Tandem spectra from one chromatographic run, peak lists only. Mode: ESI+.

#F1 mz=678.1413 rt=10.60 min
117.0958 : 772
389.2509 : 696
395.2543 : 609
419.2633 : 672
424.2740 : 597
447.2935 : 999
453.2943 : 724
467.3101 : 556
477.3034 : 622
482.3158 : 664
505.3348 : 814
563.3768 : 664
621.4176 : 739
651.4280 : 609

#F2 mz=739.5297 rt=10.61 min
87.0496 : 337
99.0857 : 487
115.0805 : 390
117.0958 : 999
133.0906 : 469
157.1260 : 556
175.1363 : 859
233.1780 : 390
505.3329 : 401
563.3774 : 408
679.4604 : 347
736.1586 : 412
736.4924 : 462
737.4965 : 351

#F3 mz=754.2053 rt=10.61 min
99.0861 : 453
115.0803 : 424
117.0960 : 999
133.0902 : 412
157.1257 : 477
175.1372 : 760
233.1790 : 446
389.2523 : 410
447.2932 : 428
505.3360 : 370
563.3770 : 461
621.4169 : 387
679.4586 : 519
737.5007 : 354

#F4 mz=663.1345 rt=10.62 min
117.0957 : 850
175.1368 : 586
375.2367 : 578
389.2516 : 701
431.2807 : 572
433.2777 : 649
447.2940 : 999
460.3026 : 629
491.3181 : 558
505.3363 : 810
549.3644 : 555
563.3773 : 739
607.4001 : 560
621.4174 : 773

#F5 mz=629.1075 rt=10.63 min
117.0949 : 486
175.1364 : 380
313.2001 : 370
331.2108 : 310
380.2485 : 530
389.2520 : 955
409.2679 : 610
438.2896 : 631
447.2932 : 999
467.3092 : 513
496.3297 : 460
505.3345 : 917
563.3759 : 818
621.4180 : 932

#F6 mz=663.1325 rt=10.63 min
117.0955 : 809
389.2532 : 637
402.2607 : 558
431.2795 : 711
433.2785 : 762
438.2882 : 642
447.2932 : 999
460.2997 : 624
491.3189 : 656
505.3336 : 717
549.3591 : 632
563.3754 : 804
607.4034 : 563
621.4180 : 717

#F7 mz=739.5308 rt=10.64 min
99.0856 : 475
115.0802 : 461
117.0955 : 999
157.1263 : 639
175.1367 : 844
233.1767 : 570
447.2916 : 579
505.3323 : 573
563.3749 : 474
621.4172 : 549
679.4553 : 463
725.4630 : 428
736.4952 : 517
737.4998 : 651

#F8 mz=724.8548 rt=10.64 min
99.0858 : 507
115.0800 : 463
117.0956 : 999
157.1263 : 516
175.1364 : 826
233.1777 : 491
419.2621 : 468
447.2951 : 563
563.3756 : 447
593.3860 : 403
621.4195 : 466
679.4608 : 469
721.4857 : 614
721.8195 : 471

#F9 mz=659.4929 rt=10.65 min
117.0953 : 795
175.1363 : 646
389.2509 : 651
431.2811 : 632
433.2776 : 729
447.2922 : 999
460.3022 : 539
489.3220 : 554
491.3198 : 563
505.3370 : 746
549.3588 : 557
563.3752 : 676
607.4019 : 610
621.4190 : 705

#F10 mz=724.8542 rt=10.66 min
99.0856 : 444
115.0794 : 505
117.0955 : 999
157.1252 : 432
175.1359 : 815
233.1766 : 453
389.2510 : 372
447.2935 : 489
468.2995 : 311
505.3359 : 373
563.3730 : 441
621.4170 : 369
679.4573 : 371
721.4805 : 341

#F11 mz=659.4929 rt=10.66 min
117.0949 : 999
175.1361 : 788
375.2355 : 658
389.2510 : 819
402.2581 : 611
431.2795 : 710
433.2761 : 857
447.2921 : 994
491.3171 : 779
505.3335 : 877
549.3599 : 598
563.3743 : 868
607.3999 : 760
621.4166 : 910

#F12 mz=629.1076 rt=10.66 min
117.0955 : 480
175.1367 : 361
313.1992 : 281
380.2458 : 476
389.2511 : 671
409.2659 : 588
438.2887 : 564
447.2919 : 999
467.3107 : 452
496.3303 : 300
496.8300 : 278
505.3321 : 858
563.3748 : 845
621.4150 : 809

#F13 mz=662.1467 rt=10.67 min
117.0948 : 750
175.1359 : 633
375.2354 : 599
389.2510 : 787
409.2668 : 543
431.2791 : 531
433.2767 : 762
447.2925 : 999
491.3169 : 758
505.3336 : 880
549.3594 : 665
563.3741 : 797
607.4001 : 644
621.4152 : 814

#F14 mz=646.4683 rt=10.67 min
117.0948 : 519
175.1362 : 490
313.1994 : 296
380.2463 : 300
389.2506 : 775
409.2675 : 439
438.2881 : 512
447.2923 : 999
467.3092 : 378
505.3329 : 876
563.3740 : 707
621.4170 : 845
643.7706 : 360
644.1047 : 295

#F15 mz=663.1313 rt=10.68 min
117.0953 : 859
375.2362 : 705
389.2517 : 772
402.2594 : 663
431.2804 : 717
433.2772 : 834
438.2886 : 704
447.2928 : 999
460.3015 : 657
491.3163 : 679
505.3330 : 906
563.3735 : 756
607.4003 : 732
621.4171 : 818

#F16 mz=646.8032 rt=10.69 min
117.0956 : 495
175.1360 : 444
313.2010 : 308
380.2479 : 360
389.2516 : 673
409.2672 : 446
438.2893 : 494
447.2929 : 999
467.3093 : 368
467.8105 : 279
496.3295 : 326
505.3344 : 942
563.3755 : 745
621.4174 : 748

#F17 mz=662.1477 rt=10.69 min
117.0957 : 859
175.1362 : 634
375.2356 : 581
389.2519 : 682
402.2599 : 562
431.2800 : 648
433.2770 : 782
447.2925 : 999
460.3016 : 571
491.3188 : 707
505.3338 : 808
563.3736 : 695
607.4005 : 733
621.4163 : 814

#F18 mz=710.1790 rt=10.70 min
117.0955 : 999
157.1263 : 453
175.1367 : 752
233.1775 : 446
389.2514 : 381
447.2929 : 550
463.2862 : 353
505.3337 : 524
563.3755 : 479
579.3715 : 352
621.4141 : 404
637.4114 : 360
679.4571 : 492
695.4547 : 430

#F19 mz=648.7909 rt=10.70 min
117.0953 : 597
175.1360 : 433
313.2004 : 391
380.2469 : 531
389.2511 : 841
409.2674 : 623
438.2882 : 790
447.2916 : 999
467.3099 : 681
467.8107 : 389
496.3301 : 450
505.3338 : 891
563.3750 : 831
621.4164 : 886

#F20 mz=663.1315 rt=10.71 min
117.0957 : 927
375.2370 : 605
389.2532 : 847
409.2694 : 639
431.2810 : 691
433.2790 : 757
438.2906 : 619
447.2936 : 999
460.3026 : 728
491.3208 : 656
505.3347 : 861
563.3771 : 797
607.4020 : 607
621.4181 : 774

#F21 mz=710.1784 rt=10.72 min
117.0957 : 999
157.1262 : 432
175.1370 : 626
233.1783 : 403
389.2519 : 407
405.2489 : 371
447.2934 : 581
463.2887 : 412
475.3094 : 385
505.3347 : 667
563.3770 : 541
621.4177 : 490
679.4597 : 513
695.4532 : 407

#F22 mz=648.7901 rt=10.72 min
117.0956 : 472
175.1369 : 352
380.2488 : 531
389.2526 : 782
409.2694 : 670
409.7714 : 324
438.2903 : 691
438.7913 : 329
447.2937 : 999
467.3104 : 500
496.3321 : 510
505.3356 : 716
563.3771 : 715
621.4185 : 814

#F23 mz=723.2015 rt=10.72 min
117.0953 : 999
157.1264 : 428
175.1360 : 709
389.2530 : 494
439.2799 : 490
447.2947 : 672
468.3031 : 479
497.3218 : 516
505.3343 : 642
563.3765 : 520
621.4181 : 522
679.4585 : 499
681.4407 : 437
721.1494 : 425

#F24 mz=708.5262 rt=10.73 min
117.0958 : 999
157.1265 : 488
175.1371 : 848
233.1784 : 482
389.2534 : 624
409.2686 : 479
446.2871 : 543
447.2927 : 853
475.3082 : 626
505.3343 : 714
563.3768 : 584
621.4183 : 650
679.4588 : 647
695.4540 : 575

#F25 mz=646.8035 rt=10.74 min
117.0955 : 542
175.1367 : 364
313.2012 : 304
380.2483 : 392
389.2531 : 712
409.2693 : 501
438.2902 : 557
438.7921 : 263
447.2943 : 999
467.3108 : 451
496.3310 : 380
505.3350 : 948
563.3772 : 777
621.4189 : 869

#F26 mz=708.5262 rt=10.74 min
117.0960 : 999
175.1367 : 866
233.1776 : 517
389.2517 : 659
438.2914 : 518
446.2873 : 621
447.2929 : 881
504.3308 : 540
505.3355 : 853
563.3755 : 672
621.4180 : 777
637.4130 : 518
679.4596 : 755
695.4550 : 538

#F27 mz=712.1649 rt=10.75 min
117.0960 : 849
175.1366 : 682
389.2523 : 706
409.2693 : 727
417.2653 : 821
438.2905 : 742
446.2863 : 773
447.2945 : 999
475.3079 : 807
504.3287 : 817
505.3330 : 971
563.3766 : 780
621.4189 : 855
679.4594 : 764

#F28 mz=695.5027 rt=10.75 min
117.0960 : 999
175.1364 : 856
389.2525 : 602
419.2619 : 638
447.2947 : 686
453.2952 : 491
477.3062 : 507
505.3351 : 667
563.3730 : 567
593.3862 : 526
621.4177 : 553
651.4301 : 577
679.4630 : 583
692.4688 : 484

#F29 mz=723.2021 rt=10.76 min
117.0956 : 999
175.1374 : 734
233.1785 : 532
389.2517 : 507
438.2891 : 459
439.2811 : 622
447.2937 : 705
468.3017 : 529
505.3344 : 523
526.3432 : 474
563.3774 : 533
621.4177 : 621
623.3956 : 497
679.4601 : 545

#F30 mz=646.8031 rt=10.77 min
117.0956 : 498
175.1370 : 367
313.2006 : 289
380.2474 : 379
389.2520 : 753
409.2683 : 513
438.2888 : 530
447.2933 : 999
467.3100 : 419
496.3305 : 332
505.3347 : 824
563.3759 : 791
621.4174 : 797
622.4205 : 277

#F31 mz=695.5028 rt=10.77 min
117.0954 : 999
175.1368 : 792
389.2511 : 708
409.2690 : 609
419.2629 : 657
424.2732 : 588
447.2943 : 876
477.3028 : 593
505.3333 : 766
563.3740 : 619
593.3861 : 582
621.4178 : 630
651.4266 : 639
679.4570 : 718

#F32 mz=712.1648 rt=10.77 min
117.0959 : 790
175.1367 : 599
388.2458 : 600
389.2507 : 663
417.2649 : 703
438.2882 : 657
446.2862 : 763
447.2924 : 999
475.3063 : 865
504.3286 : 638
505.3333 : 836
563.3738 : 675
621.4177 : 768
679.4592 : 794

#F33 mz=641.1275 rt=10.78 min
115.0800 : 256
117.0952 : 668
157.1260 : 294
175.1362 : 462
233.1782 : 265
380.2486 : 299
389.2524 : 674
409.2695 : 323
438.2885 : 369
447.2938 : 999
467.3106 : 346
505.3349 : 775
563.3765 : 678
621.4177 : 649

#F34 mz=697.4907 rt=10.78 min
117.0959 : 852
175.1368 : 599
389.2528 : 713
409.2676 : 587
419.2621 : 642
424.2729 : 756
447.2944 : 999
453.2944 : 869
477.3018 : 674
482.3142 : 648
505.3344 : 780
563.3757 : 674
621.4176 : 603
679.4587 : 820

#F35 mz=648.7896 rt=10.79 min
117.0954 : 452
175.1364 : 336
380.2473 : 562
389.2512 : 741
409.2684 : 659
438.2888 : 698
438.7917 : 342
447.2929 : 999
467.3098 : 640
496.3304 : 486
505.3348 : 859
563.3757 : 741
621.4179 : 837
622.4193 : 342

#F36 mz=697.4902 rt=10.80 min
117.0952 : 806
389.2515 : 872
419.2633 : 849
424.2737 : 820
438.2890 : 804
447.2936 : 999
453.2932 : 956
482.3150 : 776
505.3362 : 914
511.3366 : 729
563.3751 : 770
621.4163 : 922
651.4269 : 722
679.4584 : 896

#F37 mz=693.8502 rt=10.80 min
117.0954 : 999
175.1369 : 768
389.2522 : 701
419.2619 : 635
424.2741 : 613
447.2934 : 934
453.2947 : 633
477.3031 : 660
505.3337 : 810
563.3770 : 680
593.3856 : 602
621.4174 : 715
651.4261 : 740
679.4589 : 947

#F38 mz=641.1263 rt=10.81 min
117.0953 : 663
157.1256 : 262
175.1367 : 500
233.1779 : 324
380.2492 : 318
389.2529 : 733
409.2678 : 409
438.2892 : 371
447.2939 : 999
467.3092 : 300
496.3308 : 239
505.3347 : 770
563.3755 : 690
621.4169 : 527

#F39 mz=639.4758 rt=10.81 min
117.0947 : 827
157.1268 : 382
175.1361 : 550
233.1772 : 298
380.2485 : 426
389.2516 : 956
409.2688 : 623
438.2881 : 638
447.2921 : 999
467.3110 : 525
496.3298 : 454
505.3348 : 825
563.3765 : 713
621.4169 : 669

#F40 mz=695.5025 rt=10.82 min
117.0956 : 999
175.1367 : 753
389.2520 : 695
419.2632 : 647
424.2734 : 575
447.2949 : 863
477.3048 : 642
482.3164 : 590
505.3347 : 744
535.3457 : 569
563.3763 : 748
621.4186 : 693
651.4292 : 669
679.4598 : 706

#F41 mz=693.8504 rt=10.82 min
117.0956 : 999
175.1373 : 919
389.2517 : 769
419.2631 : 819
424.2746 : 658
447.2938 : 949
453.2957 : 805
477.3043 : 666
482.3160 : 656
505.3347 : 907
563.3771 : 726
621.4196 : 883
651.4293 : 728
679.4596 : 810

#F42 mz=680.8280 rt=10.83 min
117.0959 : 919
175.1372 : 829
389.2522 : 786
433.2784 : 628
438.2897 : 571
447.2940 : 808
491.3177 : 618
505.3347 : 951
563.3750 : 780
621.4186 : 830
665.4425 : 645
677.4558 : 999
677.7097 : 938
678.4573 : 813

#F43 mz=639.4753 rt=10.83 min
115.0803 : 296
117.0956 : 799
175.1380 : 539
233.1783 : 399
380.2491 : 509
389.2530 : 668
409.2689 : 570
438.2878 : 526
447.2938 : 999
467.3127 : 521
496.3329 : 328
505.3338 : 707
563.3754 : 550
621.4169 : 521

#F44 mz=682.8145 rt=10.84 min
117.0954 : 953
389.2536 : 949
402.2615 : 650
409.2697 : 784
431.2795 : 738
433.2774 : 736
438.2888 : 679
447.2946 : 999
491.3196 : 700
505.3344 : 734
563.3748 : 669
621.4152 : 779
665.4455 : 665
679.4617 : 891

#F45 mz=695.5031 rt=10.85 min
117.0958 : 990
175.1370 : 786
389.2533 : 595
419.2630 : 729
424.2755 : 647
447.2945 : 999
453.2954 : 654
477.3042 : 643
482.3164 : 607
505.3353 : 828
563.3779 : 751
621.4183 : 688
651.4300 : 740
679.4592 : 829

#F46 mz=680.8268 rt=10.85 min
117.0959 : 934
175.1367 : 826
375.2375 : 659
431.2790 : 687
433.2777 : 965
447.2950 : 998
491.3202 : 712
505.3351 : 999
563.3779 : 974
607.4036 : 770
621.4200 : 939
665.4456 : 876
677.4578 : 689
677.7075 : 657

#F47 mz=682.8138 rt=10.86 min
117.0961 : 802
389.2539 : 755
402.2629 : 851
409.2700 : 805
431.2807 : 884
447.2952 : 999
460.3034 : 771
467.3119 : 729
491.3199 : 701
505.3368 : 910
563.3784 : 859
621.4200 : 895
665.4440 : 792
679.4617 : 986

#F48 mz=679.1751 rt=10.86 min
117.0955 : 999
175.1373 : 643
389.2534 : 713
409.2698 : 634
431.2834 : 739
433.2779 : 685
438.2929 : 707
447.2943 : 955
489.3226 : 680
491.3214 : 624
505.3350 : 827
563.3765 : 705
621.4195 : 795
665.4442 : 707

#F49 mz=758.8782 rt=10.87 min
99.0858 : 450
115.0798 : 514
117.0958 : 999
157.1263 : 460
175.1366 : 924
233.1791 : 449
389.2559 : 344
447.2926 : 539
461.2914 : 358
505.3352 : 413
563.3773 : 439
621.4194 : 505
679.4622 : 484
737.4988 : 452

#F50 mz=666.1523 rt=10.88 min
117.0965 : 629
175.1372 : 403
380.2498 : 360
389.2535 : 679
409.2700 : 535
438.2898 : 549
447.2943 : 999
467.3101 : 442
505.3363 : 750
563.3784 : 631
621.4200 : 694
662.7869 : 687
663.1175 : 784
663.4523 : 586

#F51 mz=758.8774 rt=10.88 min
99.0861 : 509
117.0958 : 999
157.1264 : 519
175.1373 : 752
233.1786 : 645
389.2534 : 453
432.2743 : 518
447.2955 : 679
505.3351 : 632
519.3329 : 596
563.3806 : 477
621.4208 : 555
679.4627 : 636
737.5053 : 641

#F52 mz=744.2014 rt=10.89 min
87.0495 : 379
99.0857 : 360
115.0808 : 482
117.0961 : 999
157.1263 : 458
175.1371 : 678
233.1781 : 480
447.2965 : 474
505.3375 : 381
563.3784 : 376
621.4189 : 356
739.4844 : 460
740.4941 : 373
740.8389 : 382

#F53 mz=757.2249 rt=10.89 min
99.0853 : 484
117.0957 : 999
175.1374 : 831
409.2688 : 452
432.2733 : 497
447.2943 : 542
490.3154 : 484
505.3341 : 642
519.3369 : 511
563.3765 : 580
621.4218 : 635
679.4634 : 550
737.5047 : 534
755.1743 : 565

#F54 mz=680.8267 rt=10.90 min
117.0958 : 999
175.1372 : 723
389.2531 : 705
431.2820 : 623
433.2798 : 752
447.2954 : 917
460.3027 : 617
491.3208 : 729
505.3359 : 768
549.3619 : 659
563.3784 : 798
607.4041 : 692
621.4185 : 753
665.4446 : 719

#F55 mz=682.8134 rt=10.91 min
117.0959 : 752
409.2698 : 764
431.2805 : 909
433.2800 : 782
438.2900 : 815
447.2930 : 999
460.3032 : 928
489.3239 : 811
491.3201 : 725
505.3363 : 889
563.3766 : 791
621.4190 : 843
665.4442 : 803
679.4601 : 946

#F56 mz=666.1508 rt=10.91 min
117.0962 : 598
175.1369 : 506
233.1786 : 359
380.2482 : 397
389.2530 : 720
409.2709 : 621
409.7702 : 341
438.2901 : 612
447.2941 : 999
467.3106 : 602
496.3335 : 384
505.3355 : 749
563.3779 : 859
621.4173 : 810

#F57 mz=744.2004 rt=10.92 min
117.0961 : 999
157.1267 : 426
175.1377 : 834
233.1775 : 533
447.2929 : 548
467.3106 : 398
468.3015 : 412
497.3233 : 399
505.3367 : 467
563.3743 : 489
621.4210 : 490
679.4636 : 512
737.5040 : 483
739.4829 : 442

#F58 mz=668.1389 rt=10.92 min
117.0958 : 571
175.1375 : 459
380.2484 : 649
389.2541 : 847
409.2696 : 740
438.2910 : 962
438.7913 : 419
447.2946 : 999
467.3106 : 738
496.3323 : 595
505.3358 : 842
525.3539 : 459
563.3776 : 795
621.4188 : 868

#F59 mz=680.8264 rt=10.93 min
117.0959 : 995
175.1367 : 629
389.2523 : 679
433.2782 : 776
438.2902 : 582
447.2929 : 999
460.3036 : 623
491.3204 : 737
505.3356 : 827
549.3616 : 645
563.3771 : 780
607.4023 : 694
621.4201 : 800
665.4459 : 767

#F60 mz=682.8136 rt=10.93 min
117.0958 : 823
389.2531 : 808
402.2619 : 875
409.2705 : 796
431.2824 : 893
433.2790 : 782
438.2907 : 767
447.2945 : 999
460.3034 : 780
505.3354 : 823
563.3776 : 738
621.4193 : 823
665.4460 : 785
679.4604 : 939

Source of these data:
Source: Mus musculus
Acquired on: impact
Latitude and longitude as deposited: 32.84 N, 117.26 W
Treatment: Trypanosoma cruzi infection (CL+Luc)
Time: day 24 post-infection
Infection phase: post
Method: LC-MS C18 positive ESI, maXis Impact
Material: feces
Health: Chagas disease (infected)
Extract: 50% methanol
MassIVE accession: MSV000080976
